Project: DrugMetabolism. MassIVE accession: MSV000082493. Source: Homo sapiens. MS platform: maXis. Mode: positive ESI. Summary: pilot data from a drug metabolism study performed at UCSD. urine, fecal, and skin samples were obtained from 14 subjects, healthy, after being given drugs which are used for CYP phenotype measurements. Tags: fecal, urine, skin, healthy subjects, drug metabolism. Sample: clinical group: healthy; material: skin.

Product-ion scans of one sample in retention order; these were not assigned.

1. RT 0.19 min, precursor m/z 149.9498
strong (>30%): 128.016 146.028 110.005
medium (5-30%): 100.022
weak (<5%): 82.009

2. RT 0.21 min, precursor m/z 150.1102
strong (>30%): 150.110
medium (5-30%): 132.099 128.018
weak (<5%): 137.025 146.029 110.005 88.070 100.022 82.010 133.105 114.088

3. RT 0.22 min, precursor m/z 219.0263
strong (>30%): 219.026 200.047 191.039
medium (5-30%): 209.049 179.037 129.002
weak (<5%): 85.023 170.035 131.958 140.019 162.005 174.076 202.104 156.012 166.992 191.183 204.057 169.993 183.030 201.002 205.036 155.029 176.991 168.838 182.026 80.960 195.015 147.012 159.002

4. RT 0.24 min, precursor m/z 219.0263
strong (>30%): 219.026
medium (5-30%): 191.038 172.057 100.075 155.077 160.064 200.048 97.025 134.020 182.048 200.126 203.103 132.954 146.020 159.065 161.028 207.036 172.097 183.046 199.044 217.121 139.003 152.022 202.103 130.048 186.107 144.043 167.029 156.062 158.092 184.047 186.058
weak (<5%): 173.024 119.002 129.943 158.992

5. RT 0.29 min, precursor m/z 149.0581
strong (>30%): 149.059
medium (5-30%): 102.045 119.013 140.011 126.012 103.033 132.003
weak (<5%): 98.970 133.102 121.965 84.039 130.041 147.000 130.990

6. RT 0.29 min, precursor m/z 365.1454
strong (>30%): 203.057 187.057 336.918 275.955 363.197 232.017 200.047 209.038
medium (5-30%): 363.089 186.044 207.024 263.999 271.024 285.041 293.031 241.024 261.110 199.091 281.049 243.099 252.105 293.960 181.969 331.082 146.077 219.017 347.091 235.091 361.792

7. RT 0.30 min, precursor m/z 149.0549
strong (>30%): 149.057
medium (5-30%): 130.046 105.028
weak (<5%): 128.037 102.051 88.073 132.961 128.017 84.027 115.024 138.989 140.007 136.021 110.978 121.957 121.003 107.938

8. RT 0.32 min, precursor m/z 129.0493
strong (>30%): 129.049 84.041
medium (5-30%): 112.083 84.078 90.932
weak (<5%): 111.030

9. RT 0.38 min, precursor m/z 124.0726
strong (>30%): 124.072
medium (5-30%): 121.011

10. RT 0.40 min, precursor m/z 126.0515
strong (>30%): 126.052
medium (5-30%): 84.957 102.968
weak (<5%): 115.072 120.981 98.091 85.020 116.012 81.032 113.960

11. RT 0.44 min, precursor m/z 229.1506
strong (>30%): 149.058 142.080 184.060 207.012
medium (5-30%): 122.063 179.971 181.954 183.082 174.058 204.972 177.061 210.073 135.942 167.067 168.050 189.006 123.961 162.988 186.976 128.948 178.895 210.036 163.930 184.085 198.048 211.101 169.994

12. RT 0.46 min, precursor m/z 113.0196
strong (>30%): 113.019
medium (5-30%): 90.946

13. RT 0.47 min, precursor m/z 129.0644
strong (>30%): 129.062
medium (5-30%): 101.053 83.045

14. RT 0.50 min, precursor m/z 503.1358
strong (>30%): 503.136
medium (5-30%): 341.085 359.075 379.031 342.989 109.027 228.928 257.045 373.014 417.107 469.019 284.140 211.085 243.021 309.057 320.018 321.066 401.768 282.084 377.043 383.125 408.063 337.114 349.977 391.127 498.884 147.048 311.101 358.979 370.061 383.884 404.114 223.968 261.018 377.077 361.035

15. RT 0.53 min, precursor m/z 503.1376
strong (>30%): 503.138
medium (5-30%): 342.093 341.086 389.031 273.071 338.105 450.921 213.882 259.058 287.038 324.901 357.122 385.164 91.039 237.079 390.991 300.996 367.078 389.120 301.106 202.058 330.910 417.139 348.955
weak (<5%): 262.064 291.060 386.034 399.088 267.147 272.055 457.943 329.047 340.085 389.978 296.013 331.099

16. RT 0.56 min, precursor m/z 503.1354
strong (>30%): 503.135 341.083
medium (5-30%): 340.088 360.979 365.291 451.072 313.063 237.062 285.144 325.090 145.047 246.031 429.028 233.075 308.082 398.480 271.064 356.018 400.681 467.065 347.022 253.085 333.204 361.966 377.091 385.018 433.062 500.177 501.101 315.014 337.107
weak (<5%): 346.083 349.078 467.931 444.989 285.062

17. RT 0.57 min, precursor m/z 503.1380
strong (>30%): 503.137
medium (5-30%): 341.089 261.116 340.077 429.925 488.167
weak (<5%): 306.042 288.087 227.095 468.914 285.129 198.074 312.084 374.952 202.046 293.181 178.021 181.067 286.096 361.950 164.920 243.054 344.018 382.997 391.037 117.045 284.032 338.115 417.107 472.126 337.114 402.776 408.033 179.030 179.055 215.052

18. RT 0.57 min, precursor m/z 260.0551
strong (>30%): 215.056 260.051 147.968 188.029 155.032 235.991 250.984 228.014 205.046 161.993 182.091 85.022 117.043 169.963 109.061 213.923 231.009 237.026 258.263 155.066 231.096 127.035 201.066 218.996 244.043

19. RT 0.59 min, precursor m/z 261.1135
strong (>30%): 261.111
medium (5-30%): 227.036 242.063 134.918 237.037 112.076 145.050 217.016 143.082 195.996 99.042 216.122 232.943 239.033
weak (<5%): 84.039 219.054

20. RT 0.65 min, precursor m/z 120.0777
strong (>30%): 120.078
medium (5-30%): 78.981
weak (<5%): 98.938 103.052 96.991

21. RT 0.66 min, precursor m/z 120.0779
strong (>30%): 120.078
medium (5-30%): 103.052 96.992 78.990
weak (<5%): 99.993

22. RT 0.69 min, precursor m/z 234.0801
strong (>30%): 194.942 191.943 188.107 209.978 231.984 142.953 187.014 226.995 74.948

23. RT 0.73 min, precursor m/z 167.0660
strong (>30%): 167.067 84.954
medium (5-30%): 120.030 125.983 160.014 144.001
weak (<5%): 109.021 110.066 149.059 142.975 141.054 163.024

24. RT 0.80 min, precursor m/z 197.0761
strong (>30%): 187.077 119.014 156.973 178.089 184.917 91.048 136.926 105.021 151.041 137.111 143.981 186.111 154.037 162.089 172.970 102.960 154.967 165.047 167.068

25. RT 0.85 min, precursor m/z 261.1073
strong (>30%): 261.110
medium (5-30%): 219.056 243.111 189.989 167.066 258.027 169.924 197.012 170.042 209.003 235.028 113.962 86.092 132.098 238.935 216.120 237.067 157.084

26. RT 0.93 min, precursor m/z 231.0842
strong (>30%): 231.084
medium (5-30%): 189.007 113.056 212.980 212.091 161.964 144.959 90.945 185.003 198.042 224.976 146.959

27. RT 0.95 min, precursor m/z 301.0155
strong (>30%): 221.061 186.091
medium (5-30%): 301.015 185.077 223.053 182.008 222.057 184.954 168.054 239.008 169.064 267.089 203.970 214.134 273.986 119.084 261.917 283.023 270.969 272.968 269.901 187.091 274.901

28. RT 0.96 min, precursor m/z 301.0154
strong (>30%): 221.057
medium (5-30%): 223.056 186.087 222.056 185.078 301.017

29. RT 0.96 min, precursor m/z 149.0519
strong (>30%): 105.031
medium (5-30%): 130.005 106.995 105.954

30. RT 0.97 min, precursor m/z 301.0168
strong (>30%): 221.058
medium (5-30%): 223.055 186.087 222.060 301.015 157.076 185.079

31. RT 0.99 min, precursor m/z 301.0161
strong (>30%): 221.059
medium (5-30%): 223.057 186.088 301.016 157.082 222.060
weak (<5%): 204.029 185.082 187.094

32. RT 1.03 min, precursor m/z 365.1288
strong (>30%): 233.080 157.081 210.006
medium (5-30%): 238.112 310.046 333.912 219.058 95.080 327.063 356.943 193.004 243.099 278.992 261.052 363.261 341.174

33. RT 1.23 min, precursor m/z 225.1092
strong (>30%): 225.109
medium (5-30%): 151.115 205.984 111.982 202.993 136.931 182.946 141.958 182.015 186.958 201.963 192.109 219.074 205.014 182.895 185.002 206.074 207.137
weak (<5%): 152.068 166.007 209.155

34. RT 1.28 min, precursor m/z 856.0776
strong (>30%): 235.058 233.078 644.003
medium (5-30%): 236.061 489.048 234.078 624.964 553.826 622.038 600.894 693.387 632.834 633.759 709.015 404.881 760.953 603.309 622.964 727.948 231.069 630.394 785.613 792.824
weak (<5%): 428.008 478.119 648.524 673.036 447.798 457.829 645.007 595.901 762.111 555.868 633.324 679.049

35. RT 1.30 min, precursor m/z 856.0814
strong (>30%): 235.057 233.076 644.008
medium (5-30%): 645.017 234.079 236.070 523.480 738.348 276.090 644.112 836.923 715.677
weak (<5%): 517.016 646.022 677.941 579.394 699.890 644.482

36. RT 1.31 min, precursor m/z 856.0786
strong (>30%): 235.058 233.076 644.009
medium (5-30%): 236.058 234.095
weak (<5%): 538.991 645.018 812.643 620.387 639.713 376.376

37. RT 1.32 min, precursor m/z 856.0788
strong (>30%): 235.057 644.013
medium (5-30%): 233.078 645.015 236.061 591.008 235.017 622.032 234.075 560.389
weak (<5%): 211.041 525.922 827.297

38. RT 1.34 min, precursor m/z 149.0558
strong (>30%): 149.059
medium (5-30%): 105.028 134.033 117.037 128.986 134.008 130.965 132.000 84.955

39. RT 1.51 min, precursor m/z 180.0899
strong (>30%): 171.085 180.090
medium (5-30%): 162.082 143.103 144.066 125.092 159.085 172.092
weak (<5%): 168.090 171.166 141.019

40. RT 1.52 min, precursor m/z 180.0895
strong (>30%): 171.084 180.086
medium (5-30%): 162.077 144.059 83.042 162.165 125.096 168.090
weak (<5%): 166.051 118.045 160.053 123.080 153.021 107.083 122.064 151.067
